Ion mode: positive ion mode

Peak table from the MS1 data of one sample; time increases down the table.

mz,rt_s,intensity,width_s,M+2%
605.580,1024,6.0e1,4,-
647.626,1024,5.1e1,6,-
526.528,1024,4.9e1,5,-
915.463,1024,4.8e1,10,-
508.481,1024,3.0e1,3,-
685.637,1024,2.9e1,4,-
612.635,1024,2.7e1,4,-
746.748,1024,2.4e1,7,-
568.569,1024,7.8e1,7,-
540.546,1024,6.0e1,9,-
647.613,1024,4.9e1,3,-
708.706,1024,4.9e1,6,-
577.538,1024,3.8e1,9,-
888.505,1024,3.2e1,7,-
542.564,1024,3.1e1,7,-
573.516,1024,3.0e1,8,-
1007.580,1024,2.7e1,8,-
600.539,1025,5.2e1,14,-
567.561,1025,4.8e1,7,-
443.326,1025,4.6e1,5,-
531.385,1025,3.2e1,6,-
508.487,1025,3.0e1,6,-
887.467,1025,2.7e1,5,-
749.732,1025,2.5e1,3,-
674.651,1025,6.5e1,7,-
644.605,1025,6.3e1,5,-
623.622,1025,5.8e1,7,-
651.660,1025,3.9e1,7,-
532.481,1025,2.8e1,6,-
867.437,1025,2.3e1,6,-
747.522,1026,8.3e1,5,-
554.557,1026,7.0e1,8,-
686.656,1026,5.0e1,9,-
524.511,1026,4.7e1,7,-
510.499,1026,3.8e1,7,-
689.678,1026,3.7e1,3,-
705.680,1026,3.4e1,4,-
1104.746,1026,3.2e1,5,-
527.534,1026,2.6e1,2,-
556.581,1026,2.6e1,8,-
576.540,1026,8.6e1,39,-
652.661,1026,7.0e1,11,-
649.639,1026,5.9e1,2,-
748.538,1026,4.4e1,6,-
573.497,1026,4.2e1,7,-
553.543,1026,3.9e1,7,-
680.477,1026,3.6e1,6,-
641.575,1026,3.4e1,9,-
679.688,1026,3.3e1,7,-
537.517,1026,3.3e1,6,-
556.570,1026,3.1e1,6,-
496.469,1026,2.8e1,7,-
514.524,1026,2.5e1,5,-
506.460,1026,2.3e1,5,-
575.399,1026,2.2e1,2,-
579.559,1027,6.3e1,8,-
717.710,1027,3.2e1,4,-
585.500,1027,3.1e1,10,-
684.201,1027,4.2e1,9,-
555.570,1027,3.5e1,4,-
525.513,1027,3.3e1,6,-
570.469,1027,3.1e1,3,-
860.604,1027,2.2e1,2,-
560.510,1028,5.6e1,10,-
625.633,1028,4.6e1,5,-
589.539,1028,4.4e1,7,-
598.625,1028,3.5e1,4,-
685.204,1028,3.3e1,5,-
859.613,1028,2.9e1,6,-
102.091,1028,2.7e1,14,-
689.158,1028,2.4e1,4,-
578.559,1028,9.0e1,13,-
226.953,1028,8.8e1,6,-
666.672,1028,6.2e1,8,-
659.626,1028,5.7e1,7,-
628.574,1028,5.7e1,23,-
720.703,1028,4.7e1,8,-
687.649,1028,4.2e1,18,-
601.545,1028,3.7e1,9,-
533.480,1028,2.9e1,9,-
568.581,1029,8.7e1,5,-
605.568,1029,5.9e1,6,-
623.630,1029,5.6e1,4,-
577.544,1029,5.3e1,4,-
677.658,1029,5.1e1,6,-
626.652,1029,3.5e1,6,-
681.617,1029,2.9e1,6,-
727.669,1029,2.1e1,4,-
621.608,1029,7.6e1,23,-
700.672,1029,5.7e1,3,-
563.522,1029,4.4e1,6,-
703.670,1029,3.7e1,3,-
729.680,1029,2.7e1,9,-
715.682,1029,2.2e1,4,-
678.679,1030,7.6e1,12,-
619.593,1030,6.2e1,12,-
565.546,1030,5.9e1,20,-
684.642,1030,5.2e1,15,-
730.696,1030,4.9e1,15,-
570.597,1030,4.5e1,5,-
496.480,1030,3.8e1,10,-
573.507,1030,3.6e1,5,-
640.579,1030,3.6e1,4,-
742.701,1030,3.4e1,3,-
129.989,1030,3.4e1,12,-
590.557,1030,9.8e1,16,-
442.299,1030,9.2e1,17,-
660.632,1030,8.9e1,11,-
538.529,1030,7.5e1,42,-
690.677,1030,7.4e1,13,-
609.611,1030,6.6e1,7,-
548.515,1030,5.3e1,11,-
558.481,1030,3.7e1,5,-
541.545,1030,2.8e1,4,-
444.335,1030,2.2e1,5,-
674.644,1031,7.2e1,5,-
672.632,1031,6.8e1,14,-
420.317,1031,6.0e1,9,-
399.310,1031,5.9e1,7,-
526.524,1031,5.5e1,4,-
597.613,1031,4.9e1,23,-
644.599,1032,8.1e1,6,-
593.572,1032,6.8e1,20,-
595.590,1032,6.6e1,15,-
686.646,1032,6.2e1,3,-
706.690,1032,6.2e1,5,-
668.616,1032,5.5e1,7,-
629.562,1032,5.0e1,6,-
546.495,1032,4.9e1,10,-
508.482,1032,4.3e1,6,-
569.571,1032,3.9e1,7,-
712.662,1032,3.6e1,4,-
229.139,1032,3.0e1,11,-
559.501,1032,2.8e1,5,-
506.472,1032,2.6e1,4,-
578.565,1032,8.9e1,5,-
692.683,1032,8.0e1,5,-
158.966,1032,5.8e1,3,-
579.561,1032,5.7e1,4,-
532.490,1032,3.3e1,7,-
498.900,1032,2.3e1,7,-
704.678,1033,5.0e1,3,-
714.666,1033,4.3e1,7,-
304.974,1033,3.0e1,10,-
559.488,1033,3.0e1,6,-
542.549,1033,2.9e1,5,-
545.476,1033,2.2e1,11,-
226.950,1033,9.8e1,12,-
596.612,1033,9.1e1,3,-
588.546,1033,6.4e1,21,-
682.639,1033,5.6e1,10,-
654.620,1033,5.4e1,4,-
643.590,1033,5.0e1,5,-
615.552,1033,4.7e1,10,-
565.537,1033,4.4e1,3,-
561.505,1033,4.2e1,11,-
679.681,1033,4.1e1,4,-
556.573,1033,4.0e1,4,-
523.493,1033,2.7e1,10,-
494.463,1033,2.6e1,7,-
582.590,1034,9.5e1,27,-
564.545,1034,9.1e1,19,-
567.559,1034,5.7e1,23,-
537.509,1034,4.4e1,5,-
584.613,1034,4.1e1,8,-
655.581,1034,4.1e1,5,-
401.941,1034,3.8e1,12,-
182.192,1034,3.5e1,16,-
518.465,1034,2.9e1,19,-
471.331,1034,2.6e1,6,-
747.720,1034,2.3e1,4,-
647.619,1034,8.2e1,23,-
678.667,1034,8.2e1,5,-
144.983,1034,5.6e1,15,-
487.361,1034,5.0e1,9,-
716.684,1034,4.9e1,14,-
510.492,1034,4.3e1,4,-
726.671,1034,3.7e1,5,-
498.499,1034,3.2e1,20,-
102.127,1034,3.2e1,22,-
508.474,1034,3.0e1,4,-
530.471,1034,2.9e1,10,-
533.467,1034,2.9e1,6,-
544.483,1034,2.7e1,17,-
638.648,1035,9.1e1,4,-
688.654,1035,6.8e1,13,-
614.552,1035,5.2e1,8,-
629.576,1035,5.1e1,5,-
531.391,1035,5.0e1,3,-
657.603,1035,4.8e1,13,-
627.555,1035,4.5e1,8,-
710.679,1035,4.5e1,6,-
549.510,1035,3.7e1,7,-
217.106,1035,2.1e1,14,-
674.648,1035,8.1e1,21,-
658.619,1035,7.2e1,11,-
554.558,1035,6.8e1,4,-
534.500,1035,5.5e1,48,-
691.681,1035,4.1e1,10,-
583.591,1035,4.0e1,12,-
569.582,1035,3.6e1,3,-
639.561,1035,3.0e1,4,-
934.533,1035,2.7e1,6,-
634.877,1035,2.6e1,12,-
733.734,1035,2.1e1,3,-
604.575,1036,9.8e1,29,-
566.561,1036,9.5e1,35,-
630.589,1036,8.5e1,28,-
624.630,1036,8.3e1,6,-
642.589,1036,7.0e1,12,-
536.513,1036,6.5e1,20,-
443.326,1036,5.9e1,9,-
645.610,1036,5.3e1,6,-
560.516,1036,4.9e1,2,-
586.529,1036,4.7e1,19,-
520.482,1036,3.6e1,18,-
561.520,1036,3.3e1,2,-
740.694,1036,3.0e1,7,-
610.620,1036,9.2e1,44,-
635.621,1036,7.8e1,27,-
669.606,1036,4.6e1,14,-
611.632,1036,3.6e1,5,-
420.324,1036,3.4e1,7,-
613.525,1036,3.2e1,5,-
545.471,1036,3.2e1,10,-
355.284,1036,3.2e1,10,-
775.556,1036,2.7e1,4,-
616.572,1037,7.9e1,40,-
562.529,1037,6.9e1,19,-
637.640,1037,6.8e1,13,-
399.313,1037,6.0e1,5,-
673.641,1037,5.1e1,9,-
522.499,1037,5.1e1,16,-
526.532,1037,4.9e1,5,-
469.922,1037,4.1e1,19,-
229.142,1037,3.2e1,8,-
748.728,1037,3.1e1,5,-
506.460,1037,3.1e1,7,-
566.881,1037,3.0e1,10,-
713.676,1037,2.4e1,4,-
596.603,1037,9.1e1,23,-
652.665,1037,7.2e1,5,-
645.597,1037,6.5e1,18,-
575.519,1037,4.7e1,7,-
677.667,1037,3.9e1,3,-
766.741,1037,2.9e1,4,-
304.978,1037,2.8e1,4,-
764.703,1037,2.6e1,5,-
495.472,1037,2.2e1,4,-
537.910,1037,2.1e1,18,-
618.590,1038,9.7e1,35,-
644.608,1038,8.1e1,7,-
442.305,1038,6.3e1,7,-
730.702,1038,4.9e1,3,-
560.509,1038,4.7e1,2,-
690.667,1038,7.2e1,5,-
574.525,1038,6.1e1,29,-
589.547,1038,5.1e1,8,-
722.687,1038,4.4e1,4,-
512.513,1038,4.2e1,15,-
547.502,1038,2.9e1,8,-
421.324,1039,9.5e1,4,-
630.578,1039,7.7e1,6,-
704.693,1039,6.1e1,14,-
575.410,1039,3.6e1,4,-
666.674,1039,7.3e1,4,-
623.631,1039,6.3e1,8,-
663.652,1039,6.3e1,13,-
617.576,1039,6.2e1,17,-
651.643,1039,5.1e1,3,-
655.594,1039,4.0e1,5,-
653.581,1039,3.3e1,4,-
760.740,1039,3.0e1,5,-
688.667,1040,8.6e1,6,-
552.551,1040,7.6e1,4,-
686.658,1040,6.5e1,13,-
548.519,1040,6.5e1,11,-
631.587,1040,6.4e1,23,-
599.522,1040,4.4e1,4,-
508.484,1040,4.2e1,8,-
556.567,1040,3.7e1,4,-
229.139,1040,3.3e1,12,-
304.973,1040,3.2e1,9,-
519.459,1040,2.5e1,11,-
700.666,1040,6.3e1,4,-
615.561,1040,5.3e1,7,-
689.659,1040,4.2e1,10,-
514.516,1040,2.8e1,6,-
745.699,1040,2.6e1,6,-
186.151,1040,2.4e1,16,-
564.545,1041,8.8e1,28,-
576.547,1041,7.5e1,7,-
652.671,1041,7.1e1,3,-
720.692,1041,5.8e1,4,-
546.494,1041,4.5e1,9,-
685.633,1041,3.4e1,5,-
740.705,1041,2.8e1,3,-
494.462,1041,2.7e1,3,-
605.899,1041,2.5e1,5,-
568.578,1041,7.5e1,3,-
670.616,1041,5.8e1,43,-
273.168,1041,5.2e1,28,-
129.987,1041,4.7e1,15,-
430.907,1041,4.7e1,5,-
362.923,1041,3.9e1,12,-
625.644,1041,3.6e1,3,-
566.893,1041,3.5e1,3,-
521.479,1041,3.2e1,17,-
559.495,1041,3.1e1,6,-
355.275,1041,2.8e1,5,-
550.528,1042,8.7e1,35,-
562.534,1042,6.9e1,5,-
659.617,1042,6.1e1,10,-
589.540,1042,5.7e1,6,-
591.563,1042,5.7e1,6,-
671.619,1042,5.5e1,18,-
722.695,1042,5.5e1,4,-
401.935,1042,3.7e1,14,-
326.874,1042,2.4e1,6,-
530.449,1042,2.4e1,4,-
644.597,1042,8.0e1,6,-
158.965,1042,6.9e1,8,-
619.587,1042,6.3e1,7,-
587.519,1042,5.1e1,19,-
614.557,1042,5.0e1,5,-
419.320,1042,4.7e1,6,-
455.309,1042,4.1e1,6,-
598.617,1042,3.6e1,6,-
535.493,1042,3.5e1,13,-
581.578,1043,6.0e1,22,-
577.554,1043,5.1e1,5,-
644.507,1043,3.4e1,4,-
622.624,1043,9.8e1,2,-
352.355,1043,8.6e1,3,-
652.660,1043,8.1e1,8,-
705.691,1043,3.6e1,5,-
703.659,1043,3.0e1,4,-
543.462,1043,2.1e1,5,-
676.663,1044,8.4e1,12,-
602.558,1044,6.9e1,14,-
651.650,1044,6.7e1,5,-
591.554,1044,5.6e1,6,-
746.713,1044,4.2e1,6,-
657.605,1044,4.2e1,6,-
480.447,1044,3.0e1,5,-
511.492,1044,2.4e1,17,-
713.651,1044,2.3e1,4,-
624.638,1044,8.4e1,10,-
590.560,1044,8.1e1,38,-
563.521,1044,5.1e1,11,-
698.638,1044,4.4e1,6,-
537.514,1044,4.0e1,16,-
641.567,1044,4.0e1,3,-
433.334,1044,3.0e1,7,-
568.570,1045,6.6e1,6,-
588.550,1045,6.4e1,4,-
637.628,1045,6.4e1,6,-
577.540,1045,5.3e1,4,-
510.492,1045,3.8e1,4,-
570.598,1045,2.9e1,3,-
621.604,1045,7.2e1,22,-
553.546,1045,5.1e1,37,-
547.497,1045,3.8e1,11,-
326.340,1045,3.8e1,3,-
639.549,1045,3.4e1,4,-
509.469,1045,2.2e1,5,-
1221.750,1046,6.8e1,3,-
805.474,1046,6.2e1,2,-
708.696,1046,5.4e1,4,-
707.399,1046,5.3e1,3,-
600.536,1046,5.2e1,5,-
597.603,1046,4.7e1,5,-
492.446,1046,2.3e1,5,-
824.539,1046,2.2e1,4,-
766.486,1046,9.4e1,2,-
933.495,1046,6.3e1,4,-
644.608,1046,6.1e1,5,-
862.602,1046,5.1e1,2,-
510.500,1046,4.0e1,12,-
703.679,1046,3.8e1,4,-
545.479,1046,2.7e1,4,-
727.674,1046,2.3e1,3,-
540.547,1047,6.3e1,19,-
526.530,1047,5.6e1,19,-
725.402,1047,5.5e1,5,-
684.630,1047,5.3e1,12,-
144.982,1047,5.3e1,9,-
748.439,1047,5.1e1,3,-
539.526,1047,3.6e1,11,-
645.497,1047,3.4e1,4,-
638.638,1047,8.3e1,5,-
568.579,1047,7.6e1,6,-
595.588,1047,5.7e1,4,-
686.647,1047,5.2e1,5,-
629.569,1047,4.8e1,10,-
612.631,1047,4.6e1,6,-
529.426,1047,2.9e1,8,-
759.693,1047,2.2e1,4,-
519.463,1048,2.3e1,2,-
443.317,1048,2.1e1,4,-
